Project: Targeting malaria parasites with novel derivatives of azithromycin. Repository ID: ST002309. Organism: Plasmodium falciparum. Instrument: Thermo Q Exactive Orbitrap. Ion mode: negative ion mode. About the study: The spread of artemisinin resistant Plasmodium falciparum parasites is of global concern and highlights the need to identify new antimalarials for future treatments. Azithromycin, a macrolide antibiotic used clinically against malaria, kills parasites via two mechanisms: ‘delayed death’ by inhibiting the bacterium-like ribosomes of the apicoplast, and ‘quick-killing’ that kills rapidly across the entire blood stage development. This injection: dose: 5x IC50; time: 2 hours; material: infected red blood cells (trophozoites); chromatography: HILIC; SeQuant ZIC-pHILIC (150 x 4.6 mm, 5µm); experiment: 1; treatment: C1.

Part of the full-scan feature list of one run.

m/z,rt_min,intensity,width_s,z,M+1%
564.748,16.48,4.7e4,12,-,-
254.884,16.48,4.1e4,25,-,-
664.682,16.48,3.4e4,5,-,-
485.750,16.48,3.4e4,10,-,-
542.724,16.50,2.5e5,24,1,13
662.681,16.50,1.0e5,16,-,-
680.656,16.50,7.5e4,21,-,-
523.746,16.50,7.1e4,14,1,51
591.713,16.50,4.3e4,16,-,-
133.028,16.50,4.1e4,16,-,-
553.715,16.50,4.1e4,14,1,53
702.634,16.50,3.8e4,26,-,-
572.696,16.50,3.5e4,13,-,-
388.781,16.51,5.0e4,22,-,-
830.480,16.51,3.4e4,28,-,-
610.691,16.51,3.4e4,13,-,-
592.712,16.51,3.4e4,10,-,-
534.737,16.51,3.4e4,15,-,-
718.612,16.53,7.4e4,20,-,-
776.551,16.53,6.0e4,19,-,-
505.768,16.53,3.8e4,15,-,-
203.067,16.55,1.0e5,13,-,-
700.635,16.56,6.9e4,20,-,-
512.711,16.56,4.2e4,12,-,-
523.706,16.56,3.6e4,7,-,-
580.680,16.58,2.1e5,22,1,14
444.747,16.58,2.0e5,34,-,-
564.707,16.58,1.1e5,23,-,-
192.890,16.58,1.0e5,72,-,-
364.781,16.58,9.9e4,37,-,-
754.568,16.58,8.9e4,25,-,-
466.727,16.58,7.3e4,33,-,-
738.594,16.58,7.3e4,21,-,-
484.702,16.58,4.8e4,16,-,-
524.699,16.58,4.6e4,18,-,-
237.125,16.58,4.3e4,227,-,-
538.669,16.58,3.9e4,29,-,-
561.702,16.58,3.8e4,17,-,-
794.519,16.58,3.5e4,20,-,-
466.774,16.58,3.4e4,16,-,-
274.141,16.60,1.3e5,14,-,-
618.635,16.60,1.2e5,27,-,-
428.774,16.60,9.2e4,26,-,-
602.662,16.60,7.7e4,30,-,-
620.631,16.60,6.4e4,10,-,-
133.035,16.60,5.8e4,4,-,-
474.754,16.60,5.3e4,43,-,-
740.585,16.60,5.1e4,22,-,-
513.711,16.60,3.7e4,11,-,-
146.046,16.60,3.6e4,27,-,-
658.589,16.61,5.1e4,24,-,-
582.658,16.63,8.6e4,31,-,-
756.565,16.63,6.0e4,26,-,-
640.615,16.63,5.5e4,33,-,-
234.882,16.65,1.9e5,88,-,-
310.812,16.65,1.0e5,49,-,-
604.642,16.65,4.5e4,53,-,-
346.126,16.66,2.7e5,14,1,15
656.591,16.66,8.5e4,31,-,-
792.522,16.66,4.7e4,24,-,-
172.559,16.66,3.4e4,8,-,-
482.703,16.70,1.1e5,34,-,-
224.166,16.70,1.1e5,85,-,-
544.703,16.70,6.3e4,28,-,-
410.770,16.70,4.8e4,30,-,-
630.667,16.70,3.8e4,36,-,-
330.802,16.70,3.8e4,47,-,-
550.666,16.70,3.6e4,23,-,-
408.769,16.71,1.9e5,61,-,-
446.724,16.71,8.8e4,56,-,-
261.138,16.71,5.5e4,60,-,-
522.694,16.71,3.7e4,64,-,-
412.747,16.71,3.5e4,47,-,-
508.726,16.73,9.4e4,57,-,-
603.004,16.73,7.6e4,12,-,-
288.157,16.73,6.2e4,105,-,-
217.119,16.73,3.7e4,15,-,-
260.906,16.74,1.9e5,64,-,-
184.002,16.74,1.1e5,18,-,-
282.021,16.74,8.7e4,12,2,29
300.860,16.74,3.4e4,51,-,-
95.986,16.76,2.4e5,15,-,-
139.976,16.76,1.8e5,15,-,-
274.836,16.76,1.3e5,68,-,-
620.617,16.76,7.3e4,28,-,-
566.684,16.76,3.9e4,75,-,-
216.916,16.78,1.6e5,66,-,-
486.719,16.78,4.4e4,54,-,-
156.914,16.79,5.6e4,59,-,-
294.180,16.79,5.6e4,295,-,-
203.123,16.79,4.4e4,17,-,-
200.903,16.83,5.4e4,60,-,-
448.725,16.83,4.2e4,25,-,-
746.596,16.83,3.6e4,14,-,-
594.687,16.83,3.4e4,4,-,-
118.958,16.84,2.7e5,74,-,-
162.948,16.84,2.5e5,72,-,-
472.750,16.84,1.2e5,54,-,-
328.805,16.84,1.0e5,55,-,-
374.794,16.84,7.4e4,56,-,-
